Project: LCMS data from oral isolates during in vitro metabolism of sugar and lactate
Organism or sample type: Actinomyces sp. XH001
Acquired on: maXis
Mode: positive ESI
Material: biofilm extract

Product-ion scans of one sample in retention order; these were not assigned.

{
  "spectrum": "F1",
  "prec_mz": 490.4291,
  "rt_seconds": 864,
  "peak_list": [[103.0405, 25], [116.0471, 28], [134.0646, 29], [150.1261, 29], [167.9925, 47], [172.1151, 41], [189.1689, 25], [206.1059, 49], [222.1019, 25], [226.9516, 75], [242.2831, 45], [262.9098, 33], [268.9363, 24], [287.9659, 33], [294.9423, 26], [308.1312, 26], [355.3432, 27], [357.2553, 25], [378.4257, 27], [392.3415, 25], [406.3401, 25], [425.3605, 25], [445.3384, 27], [446.3422, 55], [447.3568, 100], [447.4222, 31], [448.2758, 35], [448.3634, 39], [451.3457, 28], [451.4147, 25], [455.3076, 29], [487.2613, 36], [487.3316, 29], [487.4035, 32], [488.4202, 36], [488.4953, 46]]
}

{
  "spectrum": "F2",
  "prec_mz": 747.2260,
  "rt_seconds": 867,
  "peak_list": [[116.0538, 37], [135.0034, 18], [147.0983, 21], [150.1260, 77], [151.1302, 13], [152.1371, 17], [164.1429, 13], [172.1154, 30], [208.0963, 15], [212.1101, 18], [217.0994, 14], [226.9534, 19], [242.0959, 17], [254.2089, 14], [266.9653, 13], [270.9758, 14], [281.2476, 13], [335.0419, 14], [385.1450, 19], [386.8537, 14], [397.2050, 14], [406.9491, 17], [411.3539, 14], [420.8737, 13], [448.2349, 28], [465.2815, 13], [468.1320, 16], [474.9420, 16], [501.4604, 15], [608.8714, 23], [680.4606, 15], [709.3804, 14], [744.3759, 31], [745.3687, 17], [745.5542, 100], [747.2272, 58]]
}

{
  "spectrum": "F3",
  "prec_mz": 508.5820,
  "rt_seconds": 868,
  "peak_list": [[134.9995, 3], [135.1197, 3], [172.1136, 4], [173.1124, 2], [189.1688, 3], [191.0925, 2], [195.9846, 3], [254.2521, 3], [254.2819, 3], [255.2555, 5], [257.3089, 3], [270.3108, 4], [270.9734, 2], [272.2610, 3], [282.2776, 7], [283.2815, 2], [286.2999, 3], [300.2911, 3], [306.8957, 2], [312.3270, 2], [319.2570, 3], [320.2729, 3], [421.2127, 3], [463.4087, 3], [465.3571, 3], [466.3640, 3], [467.3387, 2], [469.3430, 8], [471.1208, 5], [471.3656, 3], [492.5365, 3], [505.3524, 4], [505.4486, 3], [506.3915, 4], [506.4705, 16], [508.5795, 100]]
}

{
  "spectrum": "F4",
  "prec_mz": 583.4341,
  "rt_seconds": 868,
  "peak_list": [[116.0524, 4], [135.1068, 5], [136.1149, 9], [137.1166, 12], [150.1275, 100], [151.1297, 22], [172.1153, 6], [189.1387, 4], [226.9516, 10], [227.9621, 5], [252.8400, 4], [282.2764, 7], [311.2867, 5], [339.1636, 5], [344.1886, 5], [380.0533, 4], [381.1016, 4], [422.2058, 4], [439.1281, 5], [451.3668, 4], [483.3534, 6], [495.3115, 4], [514.8020, 7], [515.0007, 4], [519.2543, 4], [523.6221, 5], [527.3631, 4], [537.5809, 5], [566.4330, 4], [567.4565, 5], [580.4844, 5], [580.5714, 7], [580.6042, 6], [581.4244, 4], [581.5854, 10], [583.4332, 15]]
}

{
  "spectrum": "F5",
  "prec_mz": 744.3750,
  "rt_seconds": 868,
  "peak_list": [[108.0742, 7], [116.0513, 7], [121.0873, 9], [122.0594, 9], [150.1276, 46], [156.1378, 8], [158.9596, 7], [197.9807, 8], [200.9565, 12], [210.0934, 11], [212.1096, 12], [216.9183, 13], [226.9507, 17], [239.0677, 7], [265.9550, 8], [291.0914, 7], [294.0921, 12], [328.1707, 7], [351.2619, 7], [352.1765, 24], [353.1719, 8], [354.1712, 11], [384.1465, 81], [385.1479, 17], [386.1396, 14], [468.9333, 8], [474.9356, 10], [507.3059, 12], [539.2791, 9], [540.8889, 12], [609.4153, 8], [644.3734, 8], [702.7137, 9], [741.5734, 7], [742.6013, 8], [744.3726, 100]]
}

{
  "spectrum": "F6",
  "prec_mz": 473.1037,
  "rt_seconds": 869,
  "peak_list": [[129.1448, 10], [133.0985, 19], [135.0033, 16], [167.9924, 8], [172.1147, 37], [173.1176, 8], [198.9743, 8], [216.9183, 8], [226.9416, 10], [227.9471, 8], [270.9754, 30], [310.3149, 9], [334.2556, 8], [338.2333, 8], [339.1013, 10], [375.9481, 9], [428.2262, 8], [431.3660, 9], [432.3379, 9], [432.9795, 9], [433.1824, 8], [433.3467, 15], [435.3847, 10], [437.0973, 8], [441.2512, 8], [447.3548, 10], [453.3308, 11], [470.3507, 18], [470.4060, 8], [470.4716, 27], [471.1068, 100], [471.2591, 10], [471.3712, 13], [471.4190, 9], [471.4700, 8], [473.1027, 48]]
}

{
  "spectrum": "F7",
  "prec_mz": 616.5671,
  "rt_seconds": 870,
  "peak_list": [[107.9667, 9], [119.0831, 10], [128.1403, 10], [134.0946, 9], [137.1166, 9], [138.1158, 9], [150.1281, 100], [151.1318, 27], [158.9651, 17], [166.1506, 11], [169.9871, 11], [197.1426, 11], [204.0879, 11], [212.9270, 9], [216.9255, 9], [218.9219, 10], [226.9498, 17], [240.1707, 11], [257.2163, 9], [269.2105, 9], [287.2368, 9], [311.9332, 10], [312.3290, 20], [335.1585, 10], [378.3714, 9], [385.1841, 12], [407.3155, 10], [452.4795, 9], [573.4962, 10], [574.3278, 10], [574.5043, 11], [579.4711, 9], [613.4575, 22], [614.4669, 22], [614.5643, 12], [616.5646, 69]]
}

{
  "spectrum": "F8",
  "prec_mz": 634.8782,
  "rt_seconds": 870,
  "peak_list": [[116.0535, 8], [121.0851, 7], [123.0906, 8], [135.1031, 10], [136.1148, 10], [150.1267, 100], [151.1313, 21], [158.9627, 25], [172.1162, 13], [173.0810, 14], [226.9507, 52], [234.0327, 7], [236.0586, 8], [242.2787, 8], [243.0631, 8], [294.9307, 9], [299.9969, 9], [340.2347, 7], [345.2175, 9], [347.2155, 8], [362.9244, 25], [363.9155, 7], [402.2264, 9], [430.9142, 33], [442.8664, 9], [495.1831, 7], [569.4495, 10], [593.3457, 7], [594.3739, 8], [594.4467, 8], [596.5010, 10], [632.4761, 7], [632.5582, 24], [632.5958, 16], [632.6063, 24], [633.1520, 8]]
}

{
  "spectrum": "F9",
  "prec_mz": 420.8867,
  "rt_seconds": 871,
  "peak_list": [[106.0730, 25], [135.0036, 31], [148.9366, 19], [149.1358, 27], [150.1335, 18], [151.1501, 32], [155.0382, 27], [171.1157, 26], [175.1431, 27], [177.1214, 24], [199.1492, 21], [216.9230, 41], [217.9286, 16], [218.9110, 21], [226.9552, 100], [229.2027, 31], [238.1464, 26], [273.2199, 23], [285.2144, 22], [293.1232, 23], [299.2402, 17], [340.9669, 23], [350.2793, 18], [351.3006, 21], [352.9027, 24], [353.0934, 17], [354.2761, 20], [354.8907, 20], [401.2148, 27], [403.1266, 16], [405.3598, 26], [406.3486, 28], [418.2502, 24], [418.3397, 35], [419.2683, 25], [419.3406, 45]]
}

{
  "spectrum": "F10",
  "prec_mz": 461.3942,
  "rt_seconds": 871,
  "peak_list": [[135.0023, 20], [150.1350, 20], [151.1305, 14], [158.9619, 16], [167.9922, 16], [185.9616, 11], [187.9632, 14], [193.1041, 13], [195.9576, 15], [210.9779, 10], [216.9221, 12], [217.1009, 20], [226.9530, 20], [242.9275, 16], [243.9460, 17], [257.9328, 12], [265.9723, 22], [268.9635, 18], [270.9813, 12], [280.1285, 19], [286.2471, 17], [316.2232, 17], [321.2329, 17], [329.0162, 11], [390.2132, 11], [405.3393, 14], [419.3417, 12], [420.2373, 54], [421.2286, 16], [421.3434, 25], [422.2474, 45], [445.3341, 15], [458.3634, 12], [458.3979, 14], [458.4764, 13], [461.3963, 100]]
}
